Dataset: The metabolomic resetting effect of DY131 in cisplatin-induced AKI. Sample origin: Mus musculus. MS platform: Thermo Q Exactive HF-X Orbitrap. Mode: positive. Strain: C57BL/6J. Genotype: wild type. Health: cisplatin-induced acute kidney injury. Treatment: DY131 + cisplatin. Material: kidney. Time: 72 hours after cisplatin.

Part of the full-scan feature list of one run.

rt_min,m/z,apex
0.43,369.3,6.9e5
0.48,134.1,6.8e6
0.48,364.1,6.0e5
0.51,663.4,4.1e6
0.51,812.7,1.2e6
0.51,795.6,9.5e5
0.51,536.2,6.4e5
0.51,610.2,4.3e5
0.52,730.5,3.9e6
0.52,682.5,3.2e6
0.52,385.3,2.1e6
0.52,429.4,2.0e6
0.52,337.3,1.8e6
0.52,684.6,1.7e6
0.52,658.5,1.1e6
0.52,706.5,1.0e6
0.52,197.1,9.6e5
0.52,313.3,6.3e5
0.52,311.2,5.0e5
0.52,371.2,3.9e5
0.54,446.4,1.5e6
0.54,430.4,1.1e6
0.54,408.3,8.5e5
0.54,718.6,6.7e5
0.55,369.3,5.5e6
0.57,536.5,8.0e6
0.57,282.3,7.2e6
0.57,520.5,6.1e6
0.57,338.3,5.5e6
0.57,519.5,5.3e6
0.57,538.5,3.8e6
0.57,646.6,2.4e6
0.57,628.6,2.3e6
0.57,262.3,1.7e6
0.57,226.2,1.2e6
0.57,630.6,9.2e5
0.57,648.6,9.0e5
0.57,602.6,7.7e5
0.57,264.3,6.7e5
0.57,354.3,4.9e5
0.57,209.1,4.0e5
0.58,298.3,2.7e6
0.58,280.3,2.7e6
0.58,172.1,2.1e6
0.58,256.3,1.1e6
0.58,170.1,8.5e5
0.58,109.1,8.4e5
0.58,153.1,4.6e5
0.60,296.3,3.7e6
0.60,294.2,9.4e5
0.60,279.2,6.7e5
0.60,163.9,4.0e5
0.62,385.3,4.2e7
0.62,339.3,7.0e6
0.62,884.5,6.7e6
0.62,146.1,6.0e6
0.62,228.2,3.4e6
0.62,180.1,2.5e6
0.62,361.3,2.5e6
0.62,867.5,2.0e6
0.62,120.1,1.3e6
0.62,838.6,1.3e6
0.62,435.4,9.5e5
0.62,91.1,7.5e5
0.62,86.1,7.2e5
0.62,118.1,7.0e5
0.62,849.5,5.8e5
0.62,245.2,5.6e5
0.62,95.1,3.9e5
0.63,337.3,1.4e7
0.63,288.3,5.7e6
0.63,316.3,2.8e6
0.63,578.5,2.4e6
0.63,132.1,1.1e6
0.63,575.5,1.1e6
0.63,603.5,1.0e6
0.63,208.2,6.2e5
0.63,599.5,5.2e5
0.65,792.6,7.9e7
0.65,818.6,2.3e7
0.65,834.6,1.0e7
0.65,816.6,9.6e6
0.65,832.6,7.9e6
0.65,830.6,7.3e6
0.65,790.6,5.9e6
0.65,766.6,4.3e6
0.65,854.6,3.0e6
0.65,778.6,1.4e6
0.65,184.1,1.2e6
0.65,102.1,5.4e5
0.66,806.6,6.2e7
0.66,810.6,1.3e7
0.66,768.6,5.4e6
0.66,774.5,1.4e6
0.66,764.6,1.3e6
0.66,748.5,1.0e6
0.66,772.5,7.8e5
0.66,776.6,6.2e5
0.67,782.6,2.4e7
0.67,750.5,9.7e5
0.69,780.5,1.8e6
0.73,884.5,7.8e5
0.75,385.3,3.3e6
0.78,337.3,2.2e6
0.78,339.3,9.4e5
0.79,122.1,5.3e6
0.81,104.1,2.2e6
0.82,173.1,8.9e5
0.84,212.2,4.0e5
0.86,134.1,9.1e5
0.86,175.1,6.7e5
0.87,90.1,1.5e6
0.95,108.1,7.0e6
0.95,125.1,6.7e6
0.95,316.3,7.3e5
0.98,145.0,1.8e6
0.98,147.0,8.6e5
0.99,134.1,5.3e6
0.99,288.3,2.7e6
1.01,164.1,3.4e6
1.01,111.1,2.6e6
1.01,744.6,1.6e6
1.01,122.7,1.2e6
1.01,274.3,1.0e6
1.01,781.6,7.2e5
1.01,96.0,5.8e5
1.02,123.1,5.3e8
1.02,784.6,8.6e6
1.02,854.6,1.6e6
1.02,80.0,1.1e6
1.02,127.1,6.5e5
1.04,758.6,2.1e7
1.04,760.6,8.6e6
1.04,786.6,6.1e6
1.04,816.6,3.8e6
1.04,734.6,3.4e6
1.04,246.2,1.5e6
1.04,120.1,1.4e6
1.04,746.6,7.6e5
1.05,818.6,9.5e6
1.05,577.5,1.5e6
1.05,774.5,1.4e6
1.05,732.6,1.3e6
1.05,814.6,1.2e6
1.05,741.5,6.5e5
1.07,130.1,1.5e6
1.07,87.1,5.8e5
1.08,834.6,4.2e6
1.08,832.6,3.2e6
1.08,830.6,2.7e6
1.08,837.6,4.6e5
1.10,792.6,2.5e7
1.11,790.6,2.0e6
1.11,145.0,1.5e6
1.13,831.6,1.4e6
1.16,86.1,4.4e5
1.23,110.1,6.9e5
1.31,111.1,8.5e6
1.34,795.6,9.0e5
1.35,147.1,9.2e5
1.35,791.6,7.2e5
1.35,804.5,5.9e5
1.35,814.6,5.7e5
1.35,837.6,4.1e5
1.40,282.3,3.5e6
1.40,300.3,3.0e6
1.40,101.1,4.4e5
1.41,153.1,1.4e6
1.46,280.3,2.4e6
1.46,298.3,2.1e6
1.46,751.5,4.1e5
1.50,161.1,6.3e5
1.53,250.1,3.7e6
1.53,791.6,6.5e5
1.55,812.6,1.0e6
1.58,298.1,3.6e6
1.58,104.1,5.3e5
1.59,136.1,1.3e6
1.68,87.1,7.1e5
1.70,128.1,4.7e5
1.77,804.5,5.4e5
1.79,795.6,7.5e5
1.90,724.5,1.1e6
1.93,246.2,1.1e6
2.00,756.6,5.5e5
2.05,765.5,5.8e5
2.05,781.6,5.5e5
2.05,725.5,4.9e5
2.12,766.5,2.4e6
2.12,764.5,1.1e6
2.14,145.0,8.8e5
2.14,147.0,4.6e5
2.17,767.5,1.2e6
2.17,765.5,5.3e5
2.18,791.5,4.3e5
2.24,784.6,8.1e6
2.26,787.6,2.8e6
2.26,741.5,8.3e5
2.30,740.5,1.9e6
2.32,786.6,6.2e6
